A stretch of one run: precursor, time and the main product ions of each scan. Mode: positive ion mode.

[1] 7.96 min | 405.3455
+++ (>25%): m/z 405.3499
++ (5-25%): m/z 128.9105, 166.9382, 181.0807, 286.9007, 343.1793, 359.3430, 361.4064, 387.2932, 387.3427, 388.3479, 403.2127

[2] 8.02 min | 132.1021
+++ (>25%): m/z 86.0991, 132.0992

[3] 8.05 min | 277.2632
+++ (>25%): m/z 277.2649
++ (5-25%): m/z 80.9495, 181.0486, 197.1286, 231.0735
+ (<5%): m/z 146.9010

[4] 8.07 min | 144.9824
+++ (>25%): m/z 121.9664, 144.9859
+ (<5%): m/z 122.1935

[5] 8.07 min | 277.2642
+++ (>25%): m/z 277.2615
++ (5-25%): m/z 105.0734, 123.0904, 259.1065

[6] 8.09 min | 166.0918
+++ (>25%): m/z 166.0952
++ (5-25%): m/z 80.9463, 124.0914

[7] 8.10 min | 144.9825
+++ (>25%): m/z 121.9666
++ (5-25%): m/z 114.9538, 122.0729

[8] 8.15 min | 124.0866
+++ (>25%): m/z 124.0881
++ (5-25%): m/z 116.9726

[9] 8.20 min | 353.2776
+++ (>25%): m/z 139.1370, 153.0922, 194.2060, 230.1449, 331.2826, 333.2395, 335.1451, 351.1728, 351.2699

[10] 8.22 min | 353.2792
+++ (>25%): m/z 98.9799, 109.0344, 175.1454, 222.0434, 281.0862, 331.2931, 334.2957, 351.1492, 351.2464
++ (5-25%): m/z 263.0729, 331.2532

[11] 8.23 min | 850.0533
+++ (>25%): m/z 807.9922, 850.0538
++ (5-25%): m/z 155.0036, 315.9388, 359.0212, 422.9493, 431.9439, 454.9414, 463.9444, 473.3676, 488.1050, 655.9664, 675.9930, 809.0098, 810.0336
+ (<5%): m/z 291.9280, 299.9280, 419.2948, 480.0009, 563.9496, 627.9990, 808.9223

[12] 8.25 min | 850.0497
+++ (>25%): m/z 807.9884, 850.0599
++ (5-25%): m/z 164.9525, 183.9559, 193.9989, 245.9274, 278.9615, 289.9436, 299.1537, 316.7214, 360.9235, 364.7356, 389.0108, 391.9543, 458.6769, 461.9679, 533.4225, 566.3911, 655.9742, 768.7397, 804.6583, 809.0085

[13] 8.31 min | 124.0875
+++ (>25%): m/z 124.0893
+ (<5%): m/z 106.0734

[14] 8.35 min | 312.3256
+++ (>25%): m/z 156.9559, 176.1150, 184.0349, 239.1609, 270.2728, 295.2295

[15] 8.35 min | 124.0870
+++ (>25%): m/z 124.0862
++ (5-25%): m/z 124.0401
+ (<5%): m/z 123.0963

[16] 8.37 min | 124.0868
+++ (>25%): m/z 124.0891
+ (<5%): m/z 95.0504

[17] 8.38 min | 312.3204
+++ (>25%): m/z 137.0549, 181.1345, 197.1073, 235.2126, 246.9494, 269.2867, 270.2600, 310.3065

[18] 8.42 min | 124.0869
+++ (>25%): m/z 124.0883
++ (5-25%): m/z 123.0911, 123.2698
+ (<5%): m/z 123.3554

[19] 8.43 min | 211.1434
+++ (>25%): m/z 211.1405
++ (5-25%): m/z 183.1533, 193.0741

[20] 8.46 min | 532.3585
+++ (>25%): m/z 305.1334, 361.1938, 417.2489, 473.3170
++ (5-25%): m/z 183.1994, 249.0680, 249.9661, 250.0703, 306.1231, 306.1980, 362.1974, 364.7471, 375.1327, 419.2220, 419.2518, 473.2083, 474.2671, 474.3329, 488.9607, 495.1993, 495.2773, 495.4138

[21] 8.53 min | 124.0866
+++ (>25%): m/z 124.0875
++ (5-25%): m/z 123.0698, 123.0984, 123.9653, 124.0605
+ (<5%): m/z 124.0052

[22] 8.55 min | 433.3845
+++ (>25%): m/z 387.3856, 415.3667, 416.3651
++ (5-25%): m/z 190.7987, 233.1890, 253.0879, 268.1113, 286.9306, 346.9472, 353.8018, 387.4729, 415.3170, 417.3659

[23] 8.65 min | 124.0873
+++ (>25%): m/z 124.0868
+ (<5%): m/z 120.2037

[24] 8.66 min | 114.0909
+++ (>25%): m/z 114.0923
++ (5-25%): m/z 114.0320, 114.0725

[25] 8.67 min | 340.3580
+++ (>25%): m/z 125.0915, 192.1870, 225.0378, 321.3101, 338.2957, 338.3339
++ (5-25%): m/z 128.1011, 181.1592, 255.2407, 322.2947

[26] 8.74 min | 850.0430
+++ (>25%): m/z 808.0040, 850.0440
++ (5-25%): m/z 151.9397, 173.0551, 175.9894, 210.9161, 228.9134, 254.9691, 263.0151, 299.9224, 315.9323, 339.9145, 409.9503, 411.9538, 431.9348, 461.9578, 563.9779, 675.9997, 695.9846, 807.8148, 808.9532, 808.9979

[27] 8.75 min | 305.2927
+++ (>25%): m/z 305.2924
++ (5-25%): m/z 190.9017, 278.2451
+ (<5%): m/z 245.8415

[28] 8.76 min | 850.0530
+++ (>25%): m/z 808.0043
++ (5-25%): m/z 117.0740, 175.9918, 208.1106, 236.9590, 276.9761, 297.9331, 299.9217, 317.9640, 321.9268, 332.0966, 348.9797, 379.0360, 391.9089, 429.0914, 431.8879, 445.1220, 451.9248, 523.9554, 544.9301, 675.9832, 808.9957

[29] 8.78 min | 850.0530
+++ (>25%): m/z 808.0012, 850.0425
++ (5-25%): m/z 238.9573, 259.9329, 328.9338, 348.9576, 352.1762, 359.0259, 436.9671, 445.1320, 510.0315, 517.3753, 543.9749, 563.9123, 563.9721, 675.9823, 807.7888, 808.9774, 846.5217
+ (<5%): m/z 313.8845, 543.8632, 677.0057

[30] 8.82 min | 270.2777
+++ (>25%): m/z 270.2780
+ (<5%): m/z 99.0619

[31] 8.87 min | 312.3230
+++ (>25%): m/z 312.3200
++ (5-25%): m/z 127.1663, 182.0862, 189.1238, 250.1087, 255.1172, 270.2872
+ (<5%): m/z 293.0558

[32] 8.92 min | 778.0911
+++ (>25%): m/z 561.9807, 693.9892, 695.0057
++ (5-25%): m/z 180.1036, 203.9616, 251.9878, 254.9701, 285.0124, 295.9318, 297.9183, 357.9577, 389.9211, 389.9701, 400.9933, 411.1788, 449.9371, 501.9881, 541.9714, 581.9403, 619.5217, 693.6665, 693.8785

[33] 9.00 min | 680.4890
+++ (>25%): m/z 327.0842, 383.1507, 439.2107, 495.2602, 496.2549, 551.2419, 551.3333, 552.3277, 607.3887, 663.4583, 664.4449
++ (5-25%): m/z 117.0818, 215.1594, 290.8253, 320.0492, 353.2701, 440.2070, 486.8672, 597.9402, 608.3898, 663.2874, 665.4568

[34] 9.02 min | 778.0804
+++ (>25%): m/z 693.9935, 770.4565
++ (5-25%): m/z 135.1017, 167.0551, 174.0594, 216.9479, 243.9392, 267.9966, 327.0864, 389.9413, 409.9725, 429.9007, 429.9325, 442.2800, 450.9617, 532.5691, 551.3199, 561.9818, 663.4831, 693.9169, 736.9611, 737.9796

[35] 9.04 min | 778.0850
+++ (>25%): m/z 327.0788, 561.9800, 693.9933, 736.0494, 778.0817
++ (5-25%): m/z 114.0925, 173.1141, 275.9591, 449.9734, 453.2057, 469.9741, 495.2623, 551.3047, 581.9584, 607.3883, 663.3912, 663.4683, 664.4393, 693.9161, 698.3929, 737.0135, 776.2716

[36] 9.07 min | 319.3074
+++ (>25%): m/z 319.3105
++ (5-25%): m/z 317.1260
+ (<5%): m/z 305.2865

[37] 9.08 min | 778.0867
+++ (>25%): m/z 223.0609, 266.9954, 297.0797, 355.0645, 356.0675, 359.0286, 371.0992, 372.0858, 445.1144, 607.3864, 663.4551, 664.4539, 693.9946, 736.0715
++ (5-25%): m/z 299.0529, 372.1037, 429.0649, 430.0991, 439.1964, 495.2849, 503.1075, 736.0322

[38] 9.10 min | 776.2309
+++ (>25%): m/z 111.0695, 223.0633, 281.0518, 285.0089, 299.0625, 355.0606, 359.0321, 361.0342, 371.1031, 372.0973, 373.0948, 429.0922, 445.1223, 446.1114, 447.1057, 503.1060, 663.4558, 693.9924, 694.9855, 736.0260
++ (5-25%): m/z 297.0840, 520.1293

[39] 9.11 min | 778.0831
+++ (>25%): m/z 299.0616, 300.0576, 355.0698, 371.0962, 372.1016, 445.1164, 693.9887, 694.9855, 736.0274, 778.0720
++ (5-25%): m/z 113.0652, 223.0640, 233.9811, 285.0089, 286.0127, 297.0814, 316.7221, 327.0741, 373.0893, 389.0977, 390.1127, 503.0997

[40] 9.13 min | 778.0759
+++ (>25%): m/z 184.8919, 246.9227, 283.0266, 285.0089, 299.0350, 355.0784, 367.0236, 371.1127, 400.7474, 429.9449, 445.1248, 447.1300, 495.2767, 607.3921, 693.9963, 695.0056, 702.5018, 736.0424, 776.2259, 778.0703
++ (5-25%): m/z 114.0899, 272.1665

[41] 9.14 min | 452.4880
+++ (>25%): m/z 209.1224, 256.2726, 288.0330, 335.2887, 391.3601, 404.3274

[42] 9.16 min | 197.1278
+++ (>25%): m/z 169.1334

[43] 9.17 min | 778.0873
+++ (>25%): m/z 693.9931
++ (5-25%): m/z 116.1101, 166.0934, 194.0642, 265.0213, 303.0162, 315.9158, 317.9433, 347.1300, 355.0768, 371.0970, 440.1807, 445.1125, 551.3196, 561.9732, 613.3534, 693.7507, 693.9308, 694.9487, 694.9949, 736.0419, 737.0291

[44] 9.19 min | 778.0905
+++ (>25%): m/z 693.9995, 736.0263, 778.0879
++ (5-25%): m/z 166.0343, 219.1143, 256.9734, 267.9328, 297.0854, 297.9253, 355.0669, 357.0457, 371.1021, 445.1142, 449.1104, 450.9441, 451.9568, 561.9878, 694.9620, 695.0053, 695.9951, 736.0784, 776.4509

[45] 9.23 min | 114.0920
+++ (>25%): m/z 114.0926

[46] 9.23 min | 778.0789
+++ (>25%): m/z 159.1063, 205.0768, 359.0232, 461.3524, 693.9980, 735.9997, 736.0496
++ (5-25%): m/z 147.0684, 208.0389, 215.1473, 289.9450, 299.0547, 344.0231, 344.9821, 371.0428, 371.0824, 373.0897, 390.0025, 418.9877, 446.1053, 480.0063, 695.0229

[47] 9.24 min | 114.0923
+++ (>25%): m/z 114.0911
++ (5-25%): m/z 114.0343
+ (<5%): m/z 114.3553

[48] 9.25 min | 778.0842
+++ (>25%): m/z 371.0980, 693.9768, 694.9832, 778.0885
++ (5-25%): m/z 172.9848, 229.1162, 233.0281, 234.1682, 242.0418, 246.9183, 248.0703, 267.0356, 313.1953, 318.9378, 345.0106, 375.0896, 513.9622, 541.9632, 562.9741, 619.5671, 678.1855, 736.0148

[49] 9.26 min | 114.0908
+++ (>25%): m/z 114.0920
++ (5-25%): m/z 114.0280
+ (<5%): m/z 114.3197

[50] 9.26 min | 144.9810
+++ (>25%): m/z 121.9674, 144.9819

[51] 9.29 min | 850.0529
+++ (>25%): m/z 675.9786, 807.9921, 850.0541
++ (5-25%): m/z 166.0308, 181.0865, 224.0022, 228.9147, 245.9423, 250.9173, 299.9327, 310.2892, 319.9492, 339.9355, 359.0575, 411.9122, 456.9529, 491.4523, 701.7206, 807.8251, 807.9053, 808.9117, 808.9924

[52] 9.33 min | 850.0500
+++ (>25%): m/z 808.0060, 809.0090, 850.0547
++ (5-25%): m/z 157.1175, 175.1325, 175.9907, 232.9283, 236.9545, 238.2025, 239.1271, 245.9381, 246.9998, 281.0475, 299.9070, 345.9128, 357.0653, 485.0016, 583.9896, 635.9120, 655.9489, 676.9810, 810.0011

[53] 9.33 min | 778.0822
+++ (>25%): m/z 225.9308, 256.9712, 317.9258, 371.0946, 409.9391, 449.9405, 693.9567, 694.0074, 694.9888, 736.0373
++ (5-25%): m/z 200.0600, 217.1801, 243.9331, 244.1279, 287.0611, 357.0738, 449.8647, 605.3670, 695.9971, 735.9392, 774.4940, 774.5396

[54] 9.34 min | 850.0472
+++ (>25%): m/z 807.9990, 850.0455
++ (5-25%): m/z 117.0871, 137.1410, 168.0405, 236.9584, 245.9453, 290.8264, 312.1537, 359.0244, 406.3257, 449.8505, 451.9437, 451.9720, 514.2331, 543.9653, 563.9597, 606.5972, 655.9731, 675.9653, 807.8718, 808.9941

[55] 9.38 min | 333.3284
+++ (>25%): m/z 333.3254
++ (5-25%): m/z 123.0841, 239.1104, 327.0401, 331.1942

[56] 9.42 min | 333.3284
+++ (>25%): m/z 132.1074, 135.0788, 135.0958, 246.8356, 249.8779, 267.8817, 299.1104, 331.2172

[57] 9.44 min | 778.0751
+++ (>25%): m/z 693.9875, 694.9660, 694.9948, 736.0037, 778.0644
++ (5-25%): m/z 175.1337, 355.0431, 356.0918, 368.0033, 370.9738, 371.1010, 398.2688, 429.9579, 449.9376, 453.0596, 476.2182, 521.9593, 550.4650, 561.9731, 629.4180, 693.8028, 736.0541

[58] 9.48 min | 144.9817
+++ (>25%): m/z 103.9551, 121.9671, 144.9801
++ (5-25%): m/z 123.9694, 132.0861, 133.9761

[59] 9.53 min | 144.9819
+++ (>25%): m/z 121.9451, 121.9641, 144.9802
++ (5-25%): m/z 100.0783, 103.9605, 122.9739

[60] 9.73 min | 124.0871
+++ (>25%): m/z 124.0868
++ (5-25%): m/z 124.0394, 124.0595
+ (<5%): m/z 124.2623, 124.3603

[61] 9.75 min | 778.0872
+++ (>25%): m/z 693.9781
++ (5-25%): m/z 173.0068, 235.9686, 243.9343, 244.9243, 245.9398, 248.9151, 307.0515, 389.0197, 409.9251, 429.9700, 437.3262, 469.9616, 541.9180, 561.9810, 598.4413, 677.0813, 695.0090, 709.6358, 736.0054, 736.0577, 776.2656

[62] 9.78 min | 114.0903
+++ (>25%): m/z 114.0894
++ (5-25%): m/z 96.0734

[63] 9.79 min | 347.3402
+++ (>25%): m/z 123.0914, 171.1031, 299.9181

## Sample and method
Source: Staphylococcus pasteuri
Instrument: maXis
Run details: extract: methanol; material: bacterial culture supernatant extract; medium: Tryptic Soy Broth; setting: healthy human skin isolate
Dataset: Staphylococcus healthy skin isolates
